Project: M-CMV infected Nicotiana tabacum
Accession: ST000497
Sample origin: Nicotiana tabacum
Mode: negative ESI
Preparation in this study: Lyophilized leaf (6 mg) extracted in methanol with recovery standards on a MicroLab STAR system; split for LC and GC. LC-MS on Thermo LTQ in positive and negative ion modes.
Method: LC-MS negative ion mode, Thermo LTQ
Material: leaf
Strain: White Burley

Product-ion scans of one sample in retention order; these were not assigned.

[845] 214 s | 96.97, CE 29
Top (>50%): 96.83
Low (<5%): 52.68

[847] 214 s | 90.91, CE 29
Top (>50%): 90.71
Mid (5-20%): 89.99

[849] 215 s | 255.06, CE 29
Top (>50%): 255.31
High (20-50%): 237.08
Mid (5-20%): 211.24; 228.70; 210.06; 150.03; 224.79; 240.89; 208.97; 193.02
Low (<5%): 158.91; 113.64; 160.98; 212.18; 120.63; 186.05; 204.91; 238.10; 222.91; 178.05; 191.74; 124.73

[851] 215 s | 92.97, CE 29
Top (>50%): 92.77
Low (<5%): 91.71

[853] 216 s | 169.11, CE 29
Top (>50%): 124.88
Mid (5-20%): 168.87; 125.95
Low (<5%): 152.21; 123.84

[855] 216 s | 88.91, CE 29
Top (>50%): 88.82
Mid (5-20%): 87.80

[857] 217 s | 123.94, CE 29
Top (>50%): 61.71; 79.81
High (20-50%): 123.86
Mid (5-20%): 79.20; 104.91; 103.90
Low (<5%): 90.85; 91.95

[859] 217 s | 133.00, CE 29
Top (>50%): 133.00
Low (<5%): 114.89; 88.75

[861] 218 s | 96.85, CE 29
Top (>50%): 96.70
Low (<5%): 52.73

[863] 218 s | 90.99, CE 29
Top (>50%): 90.73
Low (<5%): 72.91; 70.89

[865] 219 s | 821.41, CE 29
Top (>50%): 698.28; 789.34
Mid (5-20%): 517.36; 790.44; 803.30
Low (<5%): 686.34; 666.44; 518.34; 685.22

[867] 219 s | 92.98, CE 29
Top (>50%): 92.76
Mid (5-20%): 92.02

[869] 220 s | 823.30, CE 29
Top (>50%): 698.36
High (20-50%): 699.31
Mid (5-20%): 789.31; 803.27
Low (<5%): 790.33; 804.38; 700.34

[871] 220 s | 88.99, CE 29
Top (>50%): 88.80
Low (<5%): 74.92

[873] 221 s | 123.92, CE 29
Top (>50%): 61.79; 79.74
High (20-50%): 123.73
Mid (5-20%): 79.05; 104.81; 103.90
Low (<5%): 90.70; 92.83; 80.97

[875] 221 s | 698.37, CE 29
Top (>50%): 666.28; 667.35

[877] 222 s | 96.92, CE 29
Top (>50%): 96.57
Low (<5%): 52.65

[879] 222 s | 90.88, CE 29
Top (>50%): 90.67
Low (<5%): 76.88; 58.91; 61.02

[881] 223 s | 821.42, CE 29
Top (>50%): 698.43
High (20-50%): 803.40
Mid (5-20%): 699.42; 804.41
Low (<5%): 771.37; 789.43; 666.35; 656.27

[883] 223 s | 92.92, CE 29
Top (>50%): 92.75
Mid (5-20%): 91.80

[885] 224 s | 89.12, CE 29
Top (>50%): 88.75
Low (<5%): 74.95

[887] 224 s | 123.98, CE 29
Top (>50%): 61.71; 79.57
High (20-50%): 123.77
Mid (5-20%): 104.92
Low (<5%): 90.76; 103.75; 91.80

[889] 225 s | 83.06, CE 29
Top (>50%): 82.72

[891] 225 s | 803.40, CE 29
Top (>50%): 771.41
High (20-50%): 772.43
Mid (5-20%): 727.39
Low (<5%): 728.40; 759.44

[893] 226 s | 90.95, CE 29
Top (>50%): 90.64
Low (<5%): 88.87

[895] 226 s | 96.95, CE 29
Top (>50%): 96.63
Low (<5%): 52.67

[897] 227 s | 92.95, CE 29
Top (>50%): 92.79
Low (<5%): 61.92

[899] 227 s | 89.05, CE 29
Top (>50%): 88.81
Mid (5-20%): 87.79

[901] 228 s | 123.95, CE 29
Top (>50%): 61.64; 79.55
High (20-50%): 123.92
Mid (5-20%): 104.94; 90.87
Low (<5%): 92.88; 91.88; 104.05

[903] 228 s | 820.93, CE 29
Top (>50%): 517.22
High (20-50%): 518.21; 698.42; 789.45; 787.37
Mid (5-20%): 775.41; 788.43; 757.60; 301.18
Low (<5%): 776.51; 257.08; 699.64; 758.56; 519.22; 302.23; 337.15; 652.38
